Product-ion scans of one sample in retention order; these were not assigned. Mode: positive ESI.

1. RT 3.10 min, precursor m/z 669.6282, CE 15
669.631 (100), 665.995 (12), 660.289 (17), 659.629 (14), 659.614 (8), 655.293 (21), 654.947 (18), 645.291 (9), 575.915 (10), 509.147 (16)

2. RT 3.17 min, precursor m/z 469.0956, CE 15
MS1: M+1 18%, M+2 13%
469.096 (100), 340.063 (6), 268.011 (4), 265.032 (6), 231.043 (9), 177.030 (6), 175.004 (8), 175.000 (11), 155.080 (6), 129.100 (4)

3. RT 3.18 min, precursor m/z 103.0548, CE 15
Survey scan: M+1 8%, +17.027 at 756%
102.048 (77), 102.044 (100)

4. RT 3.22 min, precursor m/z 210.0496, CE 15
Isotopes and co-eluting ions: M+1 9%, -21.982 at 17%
210.052 (43), 181.097 (83), 175.085 (50), 155.076 (50), 149.909 (100), 134.902 (50), 134.890 (44), 132.901 (83), 127.089 (62), 124.003 (48)

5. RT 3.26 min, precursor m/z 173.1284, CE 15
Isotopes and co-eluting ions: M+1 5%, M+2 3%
158.027 (46), 157.985 (38), 147.994 (100), 146.990 (29), 127.127 (40), 118.065 (77), 109.030 (50)

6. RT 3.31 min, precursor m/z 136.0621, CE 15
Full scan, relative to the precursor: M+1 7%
136.061 (42), 119.154 (5), 119.036 (100), 119.006 (3), 115.867 (2), 111.038 (2), 109.052 (2), 105.033 (2)

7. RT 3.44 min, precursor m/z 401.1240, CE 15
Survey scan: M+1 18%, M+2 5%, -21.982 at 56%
328.091 (10), 327.087 (47), 316.055 (7), 315.057 (14), 314.056 (100), 299.068 (7), 298.067 (9), 298.060 (31), 129.105 (5), 112.088 (8)

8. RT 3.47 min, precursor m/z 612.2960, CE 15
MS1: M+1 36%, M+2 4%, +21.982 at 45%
612.301 (100), 355.073 (28), 335.173 (21), 260.124 (34), 238.122 (17), 231.047 (34), 231.042 (74), 185.039 (29), 177.032 (36), 127.089 (29)

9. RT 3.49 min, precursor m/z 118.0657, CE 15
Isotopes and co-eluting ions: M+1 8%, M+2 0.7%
118.065 (100), 108.148 (11), 106.909 (8), 104.057 (17), 103.054 (31)

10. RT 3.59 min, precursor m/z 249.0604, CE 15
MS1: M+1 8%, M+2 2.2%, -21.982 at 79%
190.931 (3), 167.916 (3), 162.075 (6), 161.078 (3), 158.026 (4), 149.908 (3), 137.065 (6), 136.062 (100), 123.083 (3), 119.035 (8)

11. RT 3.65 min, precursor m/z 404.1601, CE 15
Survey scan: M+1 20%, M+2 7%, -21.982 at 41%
404.160 (12), 318.096 (13), 317.093 (100), 301.096 (12), 207.080 (34), 192.057 (22), 191.997 (35), 165.009 (12), 164.001 (31), 148.007 (24)

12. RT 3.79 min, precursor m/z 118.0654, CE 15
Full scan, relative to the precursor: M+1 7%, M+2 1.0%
118.065 (100), 110.765 (15), 105.982 (16)

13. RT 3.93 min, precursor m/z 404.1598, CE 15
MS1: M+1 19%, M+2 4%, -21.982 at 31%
318.096 (17), 317.098 (34), 317.092 (100), 207.079 (44), 192.056 (21), 191.996 (34), 165.009 (17), 164.003 (18), 148.009 (23), 136.062 (20)

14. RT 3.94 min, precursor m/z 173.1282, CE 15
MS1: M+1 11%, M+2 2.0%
156.963 (96), 138.951 (98), 132.080 (37), 130.942 (41), 128.120 (35), 127.120 (100), 118.041 (74), 117.058 (41), 115.075 (40), 110.013 (93)

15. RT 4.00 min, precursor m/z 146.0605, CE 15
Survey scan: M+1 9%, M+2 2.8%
114.056 (100), 113.053 (88)

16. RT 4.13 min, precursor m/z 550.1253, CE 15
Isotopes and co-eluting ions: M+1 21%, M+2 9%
539.952 (15), 521.657 (17), 243.044 (18), 231.043 (100), 185.035 (16), 177.034 (50), 142.033 (36), 140.018 (51), 136.039 (34), 108.044 (22)

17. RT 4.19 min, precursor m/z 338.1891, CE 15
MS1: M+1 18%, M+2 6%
338.190 (3), 187.095 (4), 186.101 (10), 185.098 (100), 170.074 (2), 157.066 (3), 127.033 (2), 127.026 (1), 126.025 (19), 125.018 (4)

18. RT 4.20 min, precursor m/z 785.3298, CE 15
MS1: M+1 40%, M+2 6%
440.102 (21), 439.099 (87), 421.090 (14), 404.161 (30), 396.094 (10), 359.132 (11), 348.070 (68), 317.092 (11), 243.086 (11), 136.062 (100)

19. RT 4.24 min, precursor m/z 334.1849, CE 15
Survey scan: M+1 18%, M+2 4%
329.835 (24), 292.831 (24), 185.099 (100), 158.090 (22), 156.096 (21), 156.079 (20), 144.102 (27), 128.104 (29), 120.080 (33), 109.067 (26)

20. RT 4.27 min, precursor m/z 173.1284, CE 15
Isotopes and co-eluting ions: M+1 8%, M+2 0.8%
159.926 (92), 152.920 (72), 152.877 (77), 131.928 (85), 130.066 (79), 123.045 (62), 118.999 (100), 112.085 (97), 105.924 (69), 104.046 (100)

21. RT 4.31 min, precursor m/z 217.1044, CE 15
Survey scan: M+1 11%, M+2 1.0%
217.105 (88), 190.135 (84), 162.040 (100), 146.919 (87), 146.102 (84), 136.935 (87), 134.073 (87), 130.064 (84), 126.038 (87), 112.992 (100)

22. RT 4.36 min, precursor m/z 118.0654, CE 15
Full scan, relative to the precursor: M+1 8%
118.086 (31), 118.064 (100), 118.058 (15), 117.061 (15), 117.057 (15)

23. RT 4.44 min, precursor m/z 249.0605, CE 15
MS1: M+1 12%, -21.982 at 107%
249.059 (100), 194.136 (12), 184.071 (23), 160.098 (11), 157.901 (11), 149.907 (11), 148.065 (16), 136.061 (48), 132.904 (24), 116.052 (11)

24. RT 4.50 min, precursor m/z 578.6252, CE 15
563.921 (66), 540.922 (57), 515.780 (55), 294.157 (48), 249.060 (77), 195.079 (51), 136.062 (100), 130.049 (61), 129.103 (47), 126.054 (48)

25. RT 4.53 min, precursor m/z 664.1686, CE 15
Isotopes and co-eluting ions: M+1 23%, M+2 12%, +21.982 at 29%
664.169 (36), 567.195 (14), 566.192 (51), 535.126 (15), 439.148 (10), 438.154 (19), 437.151 (100), 293.098 (33), 231.043 (12), 177.033 (10)

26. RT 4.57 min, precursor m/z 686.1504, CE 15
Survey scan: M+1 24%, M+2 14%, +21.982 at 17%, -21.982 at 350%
686.150 (100), 589.176 (12), 588.175 (44), 557.109 (49), 459.133 (56), 413.055 (30), 403.069 (13), 347.081 (15), 333.091 (12), 315.079 (36)

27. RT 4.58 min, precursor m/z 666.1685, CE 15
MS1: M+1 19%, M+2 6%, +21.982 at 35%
666.170 (46), 568.191 (70), 567.195 (60), 440.151 (18), 439.148 (100), 438.153 (81), 437.150 (35), 295.095 (27), 294.101 (26), 293.097 (20)

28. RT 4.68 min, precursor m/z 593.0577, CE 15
568.536 (37), 568.302 (65), 568.048 (80), 567.331 (37), 564.040 (62), 320.164 (36), 243.112 (61), 169.133 (73), 169.095 (47), 129.102 (100)

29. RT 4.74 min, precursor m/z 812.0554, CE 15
812.066 (100), 808.701 (20), 806.712 (49), 782.391 (29), 773.697 (27), 763.698 (20), 762.681 (21), 758.354 (18), 678.329 (22), 136.061 (59)

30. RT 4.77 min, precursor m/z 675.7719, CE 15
647.258 (58), 646.759 (41), 611.244 (29), 574.216 (84), 573.726 (34), 573.715 (90), 538.700 (50), 234.999 (100), 234.993 (34), 147.092 (29)

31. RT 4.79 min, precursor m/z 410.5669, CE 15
379.011 (23), 323.049 (14), 281.036 (19), 281.030 (14), 210.035 (21), 136.932 (23), 136.063 (100), 129.102 (19), 110.072 (17), 104.053 (12)

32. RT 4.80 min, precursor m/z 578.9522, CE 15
578.959 (65), 536.892 (73), 531.770 (55), 521.265 (85), 393.707 (57), 341.182 (77), 240.139 (75), 178.073 (82), 120.082 (69), 110.071 (100)

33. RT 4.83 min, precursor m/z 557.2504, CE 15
551.019 (35), 473.733 (25), 457.233 (22), 432.219 (34), 408.253 (30), 377.076 (23), 268.168 (35), 157.097 (23), 155.082 (32), 110.072 (100)

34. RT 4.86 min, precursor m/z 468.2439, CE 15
468.245 (100), 353.182 (33), 335.166 (66), 256.127 (29), 227.100 (31), 199.108 (51), 171.112 (76), 127.086 (66), 120.079 (42), 116.069 (31)

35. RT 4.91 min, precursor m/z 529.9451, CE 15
514.253 (23), 512.268 (24), 500.255 (36), 327.087 (24), 240.014 (23), 222.120 (23), 155.082 (31), 136.076 (22), 129.104 (100), 110.071 (28)

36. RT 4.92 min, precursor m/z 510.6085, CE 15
493.789 (39), 490.304 (41), 489.212 (54), 444.724 (38), 397.691 (39), 353.959 (54), 339.171 (47), 156.104 (60), 129.104 (100), 111.930 (53)

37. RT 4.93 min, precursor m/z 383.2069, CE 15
372.654 (59), 354.200 (76), 334.111 (71), 259.136 (76), 221.994 (62), 173.096 (59), 168.117 (71), 129.102 (100), 112.087 (72), 110.074 (82)

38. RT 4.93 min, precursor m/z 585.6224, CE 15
569.261 (94), 551.798 (81), 525.039 (78), 513.654 (77), 474.712 (82), 459.201 (81), 402.373 (96), 323.175 (77), 186.077 (74), 130.050 (100)

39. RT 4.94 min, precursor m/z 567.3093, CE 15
562.763 (67), 557.300 (60), 445.246 (65), 416.847 (71), 357.174 (71), 245.146 (84), 231.046 (73), 129.103 (100), 115.087 (58), 112.088 (61)

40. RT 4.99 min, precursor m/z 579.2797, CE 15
579.282 (65), 571.667 (100), 558.713 (63), 524.281 (50), 491.747 (52), 466.200 (49), 322.151 (46), 130.049 (47), 129.104 (87), 112.089 (66)

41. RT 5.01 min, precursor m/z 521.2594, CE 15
477.192 (54), 454.705 (100), 226.082 (71), 195.076 (66), 151.090 (52), 141.063 (62), 137.068 (58), 136.077 (71), 136.062 (58), 128.071 (57)

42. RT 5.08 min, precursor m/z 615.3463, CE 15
615.352 (76), 606.784 (46), 602.300 (56), 596.697 (44), 586.754 (54), 585.372 (46), 537.296 (60), 500.657 (49), 393.144 (45), 358.135 (100)

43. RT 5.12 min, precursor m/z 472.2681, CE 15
465.251 (58), 447.816 (80), 407.217 (67), 326.320 (68), 282.144 (69), 266.129 (66), 226.151 (84), 129.100 (100), 127.087 (65), 101.070 (63)

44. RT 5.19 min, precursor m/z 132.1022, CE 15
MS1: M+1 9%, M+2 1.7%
120.267 (14), 119.040 (88), 119.033 (100)

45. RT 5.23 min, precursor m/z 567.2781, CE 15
567.280 (95), 556.939 (65), 525.891 (74), 473.773 (78), 473.455 (80), 430.233 (100), 284.139 (65), 181.097 (66), 155.082 (69), 115.089 (77)

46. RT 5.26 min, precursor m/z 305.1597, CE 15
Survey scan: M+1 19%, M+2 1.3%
305.159 (10), 218.128 (25), 217.140 (8), 202.132 (7), 201.120 (10), 200.117 (100), 160.085 (6), 146.072 (9), 134.072 (16), 133.063 (8)

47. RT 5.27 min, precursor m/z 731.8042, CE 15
731.805 (100), 723.801 (11), 723.784 (23), 723.291 (39), 709.330 (10), 709.015 (7), 675.787 (11), 674.780 (13), 648.496 (7), 528.928 (7)

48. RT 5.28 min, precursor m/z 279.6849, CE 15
206.147 (8), 203.049 (4), 202.052 (9), 201.047 (100), 183.150 (16), 173.052 (16), 171.037 (6), 155.882 (3), 133.021 (5), 115.055 (4)

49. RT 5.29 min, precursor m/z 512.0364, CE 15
491.781 (29), 490.728 (27), 400.228 (26), 321.157 (28), 312.058 (34), 253.131 (28), 197.101 (32), 136.075 (39), 129.102 (100), 110.072 (30)

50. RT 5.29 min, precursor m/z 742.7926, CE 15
742.792 (100), 734.781 (11), 734.282 (16), 733.778 (14), 725.772 (13), 713.269 (9), 686.281 (12), 685.777 (19), 685.270 (15), 677.254 (12)

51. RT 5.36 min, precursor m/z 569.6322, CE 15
569.629 (100), 550.701 (43), 511.230 (44), 407.236 (42), 295.092 (74), 247.144 (61), 213.122 (47), 129.102 (67), 120.080 (41), 110.072 (45)

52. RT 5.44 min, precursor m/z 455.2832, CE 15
434.743 (59), 399.209 (73), 390.212 (57), 366.173 (54), 207.122 (53), 157.096 (53), 129.102 (82), 120.083 (88), 113.070 (50), 110.070 (100)

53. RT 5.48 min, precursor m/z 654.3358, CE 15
654.335 (100), 650.323 (46), 641.001 (37), 638.569 (33), 635.843 (41), 612.136 (29), 571.303 (47), 424.222 (34), 129.102 (93), 101.072 (65)

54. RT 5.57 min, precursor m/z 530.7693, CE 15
525.282 (36), 519.270 (30), 295.161 (37), 240.132 (56), 213.124 (39), 195.077 (34), 181.097 (31), 167.048 (30), 152.142 (30), 129.103 (100)

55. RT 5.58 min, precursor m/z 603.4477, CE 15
597.804 (52), 582.779 (62), 561.311 (70), 546.753 (62), 535.260 (54), 362.279 (53), 195.114 (50), 130.048 (49), 116.071 (100), 109.039 (52)

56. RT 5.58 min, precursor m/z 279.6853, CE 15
202.049 (16), 201.047 (100), 201.042 (38), 183.151 (10), 183.041 (12), 174.056 (7), 173.053 (12), 171.035 (6), 170.023 (6), 136.061 (7)

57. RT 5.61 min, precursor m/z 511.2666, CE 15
511.271 (100), 504.943 (77), 500.259 (59), 496.251 (49), 484.504 (51), 309.155 (56), 136.078 (63), 129.103 (53), 120.079 (55), 112.089 (73)

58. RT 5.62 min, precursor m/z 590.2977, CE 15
578.494 (71), 573.457 (100), 567.748 (59), 563.280 (68), 262.063 (60), 207.220 (69), 199.105 (70), 195.076 (77), 120.079 (74), 102.055 (73)

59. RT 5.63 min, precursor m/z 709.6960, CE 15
709.689 (100), 703.687 (27), 697.593 (28), 682.640 (28), 645.296 (27), 604.294 (34), 601.428 (25), 554.245 (25), 474.249 (28), 419.077 (29)

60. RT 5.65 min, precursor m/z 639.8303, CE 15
639.823 (94), 627.328 (49), 616.473 (67), 598.059 (100), 588.676 (67), 545.277 (53), 463.905 (56), 432.675 (59), 381.123 (50), 372.021 (50)

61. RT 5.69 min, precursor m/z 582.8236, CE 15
582.828 (100), 581.302 (36), 576.968 (45), 519.782 (49), 518.775 (57), 185.093 (34), 157.102 (31), 129.102 (50), 115.086 (33), 110.071 (41)

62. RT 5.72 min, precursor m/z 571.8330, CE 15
567.782 (78), 564.935 (72), 549.758 (83), 549.739 (98), 527.222 (86), 507.742 (67), 421.214 (100), 197.149 (71), 155.082 (79), 110.071 (70)

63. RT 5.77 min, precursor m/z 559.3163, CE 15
559.319 (71), 552.772 (77), 550.603 (100), 548.169 (98), 504.210 (63), 359.042 (57), 334.106 (53), 197.128 (53), 136.062 (57), 129.103 (79)

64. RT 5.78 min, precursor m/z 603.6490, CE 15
597.271 (100), 596.993 (82), 590.480 (86), 578.044 (65), 570.983 (72), 551.954 (67), 550.264 (62), 532.931 (69), 461.945 (82), 312.154 (67)

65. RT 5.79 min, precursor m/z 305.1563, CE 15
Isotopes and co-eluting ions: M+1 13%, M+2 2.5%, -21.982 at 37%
305.156 (100), 236.089 (1), 218.133 (2), 209.871 (1), 200.120 (4), 164.115 (1), 155.079 (1), 152.062 (1), 150.919 (1), 115.054 (1)

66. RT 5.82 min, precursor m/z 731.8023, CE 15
731.804 (100), 724.289 (11), 723.805 (11), 723.788 (27), 723.295 (34), 723.277 (10), 687.299 (7), 675.775 (8), 675.292 (7), 136.077 (7)

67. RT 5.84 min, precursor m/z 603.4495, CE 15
578.049 (73), 566.234 (69), 518.252 (67), 500.428 (100), 468.709 (78), 441.528 (61), 419.869 (65), 155.118 (77), 130.049 (70), 129.102 (90)

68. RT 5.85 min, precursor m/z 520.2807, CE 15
498.466 (82), 477.232 (51), 364.709 (47), 333.208 (51), 169.099 (44), 147.079 (46), 136.061 (100), 129.103 (78), 115.086 (54), 103.053 (44)

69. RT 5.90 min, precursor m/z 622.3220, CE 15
622.327 (58), 613.308 (28), 571.813 (37), 514.266 (33), 454.251 (29), 258.112 (31), 240.135 (28), 222.123 (27), 187.143 (32), 129.103 (100)

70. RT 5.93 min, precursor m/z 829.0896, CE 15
829.100 (65), 829.081 (26), 823.426 (7), 658.834 (4), 484.074 (5), 484.061 (12), 483.064 (100), 226.968 (10), 212.103 (4), 129.101 (15)

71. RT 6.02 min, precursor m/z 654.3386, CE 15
654.344 (54), 649.831 (25), 647.317 (27), 621.005 (35), 480.235 (27), 359.339 (29), 240.132 (24), 205.102 (34), 129.106 (28), 129.101 (100)

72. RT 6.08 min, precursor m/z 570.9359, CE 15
558.580 (60), 549.275 (59), 540.150 (61), 465.731 (67), 453.193 (61), 288.113 (59), 265.107 (68), 218.108 (64), 136.061 (71), 129.101 (100)

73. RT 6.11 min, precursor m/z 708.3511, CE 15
708.354 (100), 699.853 (45), 682.603 (54), 655.054 (44), 550.974 (40), 471.728 (43), 437.002 (43), 398.230 (41), 355.436 (41), 308.161 (42)

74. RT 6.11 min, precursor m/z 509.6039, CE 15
444.170 (50), 342.177 (43), 324.112 (52), 295.116 (34), 190.085 (31), 183.148 (31), 136.075 (44), 136.063 (51), 129.102 (100), 110.071 (59)

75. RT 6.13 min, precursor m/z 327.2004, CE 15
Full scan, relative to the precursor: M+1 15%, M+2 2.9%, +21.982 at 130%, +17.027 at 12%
246.004 (53), 242.867 (52), 237.084 (89), 227.033 (52), 173.096 (49), 133.042 (55), 122.073 (48), 120.082 (100), 118.925 (48), 112.111 (60)

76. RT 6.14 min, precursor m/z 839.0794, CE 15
839.090 (47), 839.073 (100), 741.090 (50), 494.023 (74), 493.013 (48), 492.007 (41), 475.008 (84), 401.987 (47), 394.982 (49), 250.093 (51)

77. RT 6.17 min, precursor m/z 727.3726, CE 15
656.346 (25), 656.014 (40), 656.002 (16), 655.687 (64), 655.675 (29), 655.348 (100), 297.154 (16), 186.125 (14), 169.098 (18), 141.099 (14)

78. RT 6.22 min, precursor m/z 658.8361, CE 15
658.830 (85), 623.000 (98), 543.988 (88), 455.038 (83), 269.123 (94), 212.103 (67), 208.105 (71), 173.093 (89), 136.062 (100), 129.102 (86)

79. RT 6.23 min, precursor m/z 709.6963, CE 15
705.861 (49), 689.316 (50), 686.583 (60), 652.798 (60), 651.331 (49), 643.793 (58), 577.551 (58), 574.750 (100), 226.082 (63), 158.098 (51)

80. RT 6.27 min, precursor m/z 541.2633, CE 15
503.249 (60), 481.221 (73), 435.281 (64), 387.700 (91), 383.211 (100), 349.139 (69), 237.098 (60), 136.062 (59), 129.103 (61), 109.074 (73)

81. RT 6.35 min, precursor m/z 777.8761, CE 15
767.564 (54), 760.071 (80), 754.855 (100), 751.597 (66), 737.398 (59), 731.315 (50), 688.348 (56), 662.053 (59), 531.988 (68), 316.110 (69)

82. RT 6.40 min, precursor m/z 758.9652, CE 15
757.276 (66), 756.343 (72), 755.953 (65), 755.592 (65), 743.365 (100), 708.384 (58), 685.248 (70), 647.281 (64), 560.980 (70), 172.107 (66)

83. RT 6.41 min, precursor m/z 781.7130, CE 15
781.723 (100), 781.702 (49), 776.372 (35), 772.402 (25), 771.048 (32), 769.291 (25), 764.816 (30), 748.249 (25), 713.353 (28), 589.548 (26)

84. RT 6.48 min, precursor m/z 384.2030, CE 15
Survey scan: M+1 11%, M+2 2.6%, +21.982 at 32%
272.977 (29), 253.170 (60), 253.163 (80), 212.101 (38), 211.156 (100), 196.095 (35), 130.048 (54), 129.102 (32), 110.073 (34), 110.069 (26)

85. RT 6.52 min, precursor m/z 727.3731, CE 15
727.381 (60), 724.309 (43), 718.751 (42), 702.398 (38), 656.018 (100), 655.677 (56), 655.356 (37), 655.340 (93), 211.143 (46), 169.092 (54)

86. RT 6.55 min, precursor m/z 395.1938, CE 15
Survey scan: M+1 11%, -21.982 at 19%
300.041 (58), 286.108 (55), 194.108 (57), 183.045 (62), 182.131 (58), 175.086 (100), 173.129 (67), 143.082 (61), 138.071 (59), 105.068 (54)

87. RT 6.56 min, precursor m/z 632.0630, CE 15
624.301 (83), 607.810 (56), 603.313 (93), 603.063 (61), 558.301 (56), 492.271 (67), 208.106 (45), 136.076 (86), 129.102 (45), 110.072 (100)

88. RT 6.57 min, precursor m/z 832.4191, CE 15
832.415 (100), 827.143 (48), 809.839 (45), 799.103 (52), 775.480 (47), 768.648 (50), 751.234 (46), 736.020 (58), 726.365 (52), 483.066 (46)

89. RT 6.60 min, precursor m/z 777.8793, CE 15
774.385 (73), 772.694 (55), 735.293 (73), 714.221 (64), 702.497 (73), 633.906 (100), 316.112 (95), 227.064 (63), 129.103 (82), 102.056 (50)

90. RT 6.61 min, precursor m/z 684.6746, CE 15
684.673 (78), 646.691 (30), 646.671 (54), 646.348 (100), 646.337 (40), 646.013 (70), 586.664 (32), 511.319 (38), 250.119 (28), 208.107 (56)

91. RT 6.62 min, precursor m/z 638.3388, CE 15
638.346 (7), 616.831 (9), 616.322 (18), 595.807 (4), 595.311 (18), 594.815 (54), 594.802 (17), 594.313 (100), 585.313 (4), 475.297 (5)

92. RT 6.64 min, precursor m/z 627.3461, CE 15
627.346 (100), 618.838 (16), 606.340 (11), 605.845 (10), 605.834 (32), 605.337 (31), 597.324 (10), 583.828 (10), 583.317 (14), 526.300 (11)

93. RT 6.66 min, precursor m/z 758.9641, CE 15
757.379 (61), 739.805 (55), 736.959 (53), 647.084 (54), 518.291 (53), 283.137 (65), 227.066 (100), 185.090 (54), 169.098 (49), 159.075 (61)

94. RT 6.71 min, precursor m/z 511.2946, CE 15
511.294 (100), 493.847 (29), 294.161 (27), 227.109 (28), 208.102 (28), 198.126 (30), 157.094 (25), 155.080 (25), 136.076 (27), 129.100 (42)

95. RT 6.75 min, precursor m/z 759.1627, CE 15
756.500 (65), 751.123 (81), 750.390 (100), 742.617 (57), 707.772 (59), 317.120 (69), 227.066 (62), 217.081 (58), 129.103 (88), 102.054 (59)

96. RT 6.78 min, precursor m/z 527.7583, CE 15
485.251 (71), 480.260 (66), 462.219 (100), 462.203 (59), 312.047 (65), 226.159 (62), 176.083 (53), 130.087 (62), 129.103 (81), 110.073 (72)

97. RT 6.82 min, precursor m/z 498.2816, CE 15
484.249 (43), 414.208 (42), 368.718 (52), 336.249 (52), 201.121 (57), 185.097 (61), 136.078 (58), 136.062 (65), 129.102 (100), 110.070 (54)

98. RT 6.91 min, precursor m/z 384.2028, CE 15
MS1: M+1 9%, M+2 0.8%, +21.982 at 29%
325.118 (32), 286.156 (40), 271.183 (54), 251.116 (38), 239.117 (31), 222.097 (35), 147.073 (39), 133.084 (40), 130.088 (35), 129.104 (100)

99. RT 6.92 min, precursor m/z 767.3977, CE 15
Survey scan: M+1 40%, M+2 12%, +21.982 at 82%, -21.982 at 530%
767.393 (100), 764.695 (27), 759.329 (36), 756.015 (23), 742.320 (34), 737.534 (23), 707.837 (36), 697.326 (27), 655.303 (21), 191.038 (23)

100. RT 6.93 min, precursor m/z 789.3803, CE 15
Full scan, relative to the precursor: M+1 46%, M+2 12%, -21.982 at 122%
789.383 (55), 785.166 (81), 781.339 (46), 775.354 (51), 775.029 (47), 769.860 (50), 696.341 (46), 654.498 (49), 439.103 (46), 136.062 (100)

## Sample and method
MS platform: Waters SYNAPT G2-S
